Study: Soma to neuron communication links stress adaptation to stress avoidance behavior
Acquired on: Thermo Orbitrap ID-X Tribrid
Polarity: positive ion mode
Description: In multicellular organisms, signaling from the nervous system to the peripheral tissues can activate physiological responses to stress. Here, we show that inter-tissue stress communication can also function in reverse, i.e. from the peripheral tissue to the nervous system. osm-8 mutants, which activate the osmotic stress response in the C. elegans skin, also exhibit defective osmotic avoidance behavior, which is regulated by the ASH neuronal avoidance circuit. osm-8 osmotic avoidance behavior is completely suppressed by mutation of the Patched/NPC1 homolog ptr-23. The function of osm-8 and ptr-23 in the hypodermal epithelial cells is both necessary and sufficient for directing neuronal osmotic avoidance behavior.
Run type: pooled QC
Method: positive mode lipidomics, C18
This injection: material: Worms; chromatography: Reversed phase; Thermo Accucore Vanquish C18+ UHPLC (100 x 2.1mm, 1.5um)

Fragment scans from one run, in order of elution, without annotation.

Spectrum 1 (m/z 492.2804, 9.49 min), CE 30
59.9905, 100
65.0836, 91
95.8659, 99
290.8173, 98

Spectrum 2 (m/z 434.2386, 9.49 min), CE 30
95.9804, 98
113.2153, 94
249.4088, 84
417.6029, 100

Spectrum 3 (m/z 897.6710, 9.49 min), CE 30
130.4302, 65
184.0738, 100
191.3562, 59
248.4980, 66
469.6020, 68
482.9055, 73
725.2116, 68

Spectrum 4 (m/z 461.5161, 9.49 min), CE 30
58.5813, 87
145.9940, 82
214.8848, 87
241.6579, 100

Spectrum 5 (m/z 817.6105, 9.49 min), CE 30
86.0964, 12
124.9999, 4
146.9815, 12
184.0732, 100
185.0772, 4
524.3130, 7
645.4857, 17
646.4901, 7
769.4740, 6
770.4785, 3

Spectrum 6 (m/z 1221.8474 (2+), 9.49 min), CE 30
184.0731, 100
184.0931, 6
185.0770, 7
272.3222, 4
479.8310, 3
504.3474, 7
505.3484, 5
524.3168, 10
525.3193, 6
620.4628, 3
645.4791, 17
646.4868, 17
688.2897, 3
769.4799, 11
770.4803, 12
806.5711, 5
807.5688, 5
828.5494, 10
829.5571, 12
830.5445, 8

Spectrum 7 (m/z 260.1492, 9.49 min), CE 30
110.9085, 98
136.0603, 87
146.2767, 92
210.6275, 95
253.5011, 100

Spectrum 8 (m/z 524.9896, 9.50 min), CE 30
91.2330, 97
109.1370, 90
120.8120, 96
402.6402, 100

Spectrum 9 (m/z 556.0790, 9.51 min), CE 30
133.0854, 100
162.1738, 83
271.7045, 71
517.5482, 75

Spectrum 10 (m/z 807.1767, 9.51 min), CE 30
86.0963, 4
184.0733, 100
185.0765, 4

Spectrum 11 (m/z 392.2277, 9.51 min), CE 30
75.0777, 13
149.0234, 100
150.0263, 25
167.0352, 19
243.8614, 13

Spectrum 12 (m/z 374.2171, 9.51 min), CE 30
57.0112, 100
108.6703, 93
132.0097, 85
136.8083, 93
141.2769, 93

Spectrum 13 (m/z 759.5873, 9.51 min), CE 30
86.0967, 4
109.1380, 4
168.8212, 4
184.0730, 100
185.0765, 36
186.0773, 22
570.5529, 4

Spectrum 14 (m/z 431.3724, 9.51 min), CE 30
69.0278, 76
129.8688, 100
137.9464, 79
178.0979, 83
341.8008, 81

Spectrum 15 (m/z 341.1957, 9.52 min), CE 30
50.1921, 78
50.7088, 75
55.6115, 91
90.3833, 90
91.9243, 82
92.4373, 100
130.5773, 96
170.6211, 88

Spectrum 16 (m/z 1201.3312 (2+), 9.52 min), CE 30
184.0723, 97
435.1957, 100
484.8896, 72
786.8860, 76
877.0373, 76
1235.4871, 76
1454.2455, 79

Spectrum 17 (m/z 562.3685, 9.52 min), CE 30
107.9432, 92
205.7855, 82
245.1366, 100
275.9690, 90

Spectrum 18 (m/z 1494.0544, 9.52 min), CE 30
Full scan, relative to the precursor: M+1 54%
184.0732, 100
258.9141, 3
339.7762, 4
430.2703, 3
741.4523, 3
806.5747, 12

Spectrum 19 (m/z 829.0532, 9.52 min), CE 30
146.9816, 65
339.2880, 6
487.2220, 4
623.5027, 9
624.5051, 4
645.4849, 100
646.4887, 43
769.4769, 27
770.4807, 13

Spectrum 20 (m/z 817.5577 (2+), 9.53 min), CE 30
184.0731, 100
504.3413, 3
524.3168, 11
645.4857, 21
646.4887, 8
769.4734, 10
770.4871, 4
806.5714, 7
828.5476, 13
829.5518, 5

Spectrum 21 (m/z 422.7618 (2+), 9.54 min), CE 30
98.9407, 36
100.3458, 40
111.7098, 38
144.1362, 36
149.0454, 35
188.5890, 37
275.3481, 38
341.1790, 100
504.3467, 95

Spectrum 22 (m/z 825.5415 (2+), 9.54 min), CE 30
184.0729, 17
488.9126, 12
504.3461, 50
524.3156, 100
525.3107, 15
623.5166, 17
642.8122, 14
750.8705, 15
785.4464, 18
844.5192, 24

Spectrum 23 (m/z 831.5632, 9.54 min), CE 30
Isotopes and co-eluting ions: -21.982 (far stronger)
94.0417, 5
146.9820, 19
184.0732, 100
184.0932, 8
564.4173, 5
646.4893, 7
647.4889, 16
648.4930, 24
772.4919, 7

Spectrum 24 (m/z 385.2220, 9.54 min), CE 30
73.2360, 91
89.3708, 66
109.0648, 100
111.9053, 66
124.5423, 71
137.7142, 74
189.2830, 76
221.6052, 78

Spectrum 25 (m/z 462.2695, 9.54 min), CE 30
110.0431, 100
113.0610, 88
154.9208, 93
303.7730, 84
346.6970, 89

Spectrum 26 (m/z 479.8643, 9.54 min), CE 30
98.3028, 91
129.2150, 100
397.6946, 89

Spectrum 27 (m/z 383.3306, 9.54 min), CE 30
99.0746, 20
156.0927, 22
279.7421, 20
383.3298, 100

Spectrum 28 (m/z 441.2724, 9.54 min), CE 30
237.9303, 83
352.1468, 93
358.7867, 100

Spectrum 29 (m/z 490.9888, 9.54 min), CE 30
52.2507, 78
58.9676, 89
59.6185, 87
63.7691, 93
78.2414, 83
86.8233, 87
101.6434, 95
141.4311, 100
149.6292, 91
219.4453, 84
238.0798, 77
312.1192, 84

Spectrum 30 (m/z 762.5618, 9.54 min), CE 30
133.9424, 83
235.9021, 80
242.8717, 92
293.9790, 91
320.2070, 80
326.0063, 81
337.3898, 80
358.7952, 79
440.0665, 85
474.1249, 79
523.8116, 79
534.7887, 89
544.3897, 87
546.0309, 85
554.5861, 82
565.9859, 79
569.9552, 83
589.4604, 83
618.2084, 84
623.5299, 83
668.3859, 88
703.3417, 100

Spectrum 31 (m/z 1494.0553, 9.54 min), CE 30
184.0732, 100
185.0770, 7
807.5739, 6

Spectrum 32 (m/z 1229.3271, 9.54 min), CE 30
423.1196, 21
504.3463, 69
505.3538, 35
524.3148, 100
546.2492, 24
684.4128, 26
826.0405, 33
826.5464, 29
844.5248, 25
1127.7749, 35

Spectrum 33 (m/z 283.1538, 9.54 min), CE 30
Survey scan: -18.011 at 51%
53.4274, 92
80.6583, 100
89.5638, 84
112.9609, 100
133.5240, 97
174.0782, 87
235.6064, 85

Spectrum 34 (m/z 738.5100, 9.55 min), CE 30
81.3772, 39
86.1877, 34
123.6356, 43
185.2298, 36
220.0670, 36
597.4923, 100

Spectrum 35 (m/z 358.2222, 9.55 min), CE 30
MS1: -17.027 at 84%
85.8410, 94
105.8661, 100
118.3695, 92

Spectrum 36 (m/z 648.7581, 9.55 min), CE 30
81.9855, 100
87.8872, 90
93.1229, 91
166.1292, 98
198.7728, 90
227.2445, 85
236.0972, 82
249.1604, 93
254.9664, 100
307.1355, 88
323.8217, 99
327.8715, 86
379.0484, 83
412.0573, 88
417.9637, 84
430.0304, 88
443.2137, 94
448.3180, 85
490.5073, 96
509.5122, 84
597.4874, 89
642.3463, 84

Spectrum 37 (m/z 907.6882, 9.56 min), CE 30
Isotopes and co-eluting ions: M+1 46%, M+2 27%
111.9947, 24
184.0736, 100
529.2519, 27
706.8199, 28

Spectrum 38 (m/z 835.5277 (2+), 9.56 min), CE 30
184.0733, 99
254.6194, 15
306.9507, 15
337.2003, 13
504.3457, 50
521.4861, 14
524.3163, 100
525.3171, 25
982.7753, 15
1109.4285, 16

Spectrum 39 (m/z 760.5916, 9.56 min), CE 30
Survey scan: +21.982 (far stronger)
184.0739, 100
186.0790, 45
243.1279, 36
341.3053, 60

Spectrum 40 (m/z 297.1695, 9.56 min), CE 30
69.6535, 88
124.7106, 83
168.2615, 100
183.9946, 84
245.1338, 83

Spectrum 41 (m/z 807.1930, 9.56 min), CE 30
184.0733, 100
185.0765, 4

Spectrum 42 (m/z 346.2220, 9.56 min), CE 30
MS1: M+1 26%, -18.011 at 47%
53.9059, 77
66.5240, 71
103.8093, 90
104.3172, 73
107.7054, 100
112.2683, 77
187.5684, 79
218.2838, 71

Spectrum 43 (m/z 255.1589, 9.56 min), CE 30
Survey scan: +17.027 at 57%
64.8047, 100
67.9212, 83
70.8333, 86
98.6416, 73
100.8442, 88
223.7667, 77

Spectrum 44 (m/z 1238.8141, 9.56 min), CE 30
184.0735, 100
198.0877, 19
504.3452, 50
524.3151, 73
525.3188, 20

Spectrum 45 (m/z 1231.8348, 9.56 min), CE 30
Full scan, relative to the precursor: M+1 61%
146.9818, 42
339.2927, 7
628.6130, 8
645.4826, 100
646.4929, 27
769.4780, 31
770.4877, 17
828.5526, 30
829.5542, 12

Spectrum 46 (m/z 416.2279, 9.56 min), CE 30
54.0479, 93
63.8679, 99
139.5412, 100
373.8155, 90

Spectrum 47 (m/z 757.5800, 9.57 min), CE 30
184.0732, 100
185.0764, 13

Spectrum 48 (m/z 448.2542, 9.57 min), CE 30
51.8214, 89
79.8431, 93
95.7508, 100
110.4206, 86

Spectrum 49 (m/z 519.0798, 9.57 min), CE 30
86.0706, 88
315.7982, 88
325.0953, 100
393.0974, 86
469.8678, 92

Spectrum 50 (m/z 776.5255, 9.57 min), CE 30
167.8336, 27
184.0730, 28
276.7409, 31
396.4794, 32
404.7247, 33
480.0799, 30
509.0573, 37
586.1499, 28
635.5040, 100

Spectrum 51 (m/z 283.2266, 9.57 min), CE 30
52.5971, 92
82.3698, 91
118.1463, 100

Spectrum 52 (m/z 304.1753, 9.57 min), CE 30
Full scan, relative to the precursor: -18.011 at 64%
53.3671, 100
60.9164, 91
97.0646, 96
119.7607, 88
182.6153, 83
224.4030, 90
256.4440, 100

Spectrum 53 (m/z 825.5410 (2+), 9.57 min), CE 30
184.0739, 100
230.5969, 15
361.4868, 15
504.3495, 38
505.3484, 30
524.3145, 44
525.3154, 23
684.9103, 25
776.3196, 14

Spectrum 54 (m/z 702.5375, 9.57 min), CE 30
89.0596, 14
133.0864, 11
184.0732, 100
389.8621, 8

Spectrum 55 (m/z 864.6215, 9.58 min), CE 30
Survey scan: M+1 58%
184.0732, 100
806.5680, 5

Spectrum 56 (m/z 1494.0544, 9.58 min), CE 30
165.0821, 4
184.0732, 100
185.0768, 10
380.2644, 4
1207.3203, 4

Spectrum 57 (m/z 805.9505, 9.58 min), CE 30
86.0963, 3
184.0733, 100

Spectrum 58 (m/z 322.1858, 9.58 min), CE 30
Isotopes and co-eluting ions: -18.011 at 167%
61.0806, 72
72.2592, 100
150.5039, 77
173.5618, 78
231.4855, 79

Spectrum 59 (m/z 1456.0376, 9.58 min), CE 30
184.0731, 100
186.0738, 6
268.8449, 6
806.5745, 8

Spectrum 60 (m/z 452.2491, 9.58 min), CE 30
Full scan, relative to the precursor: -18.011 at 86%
66.4778, 68
78.2841, 61
133.0852, 100
281.1018, 51
283.8560, 59
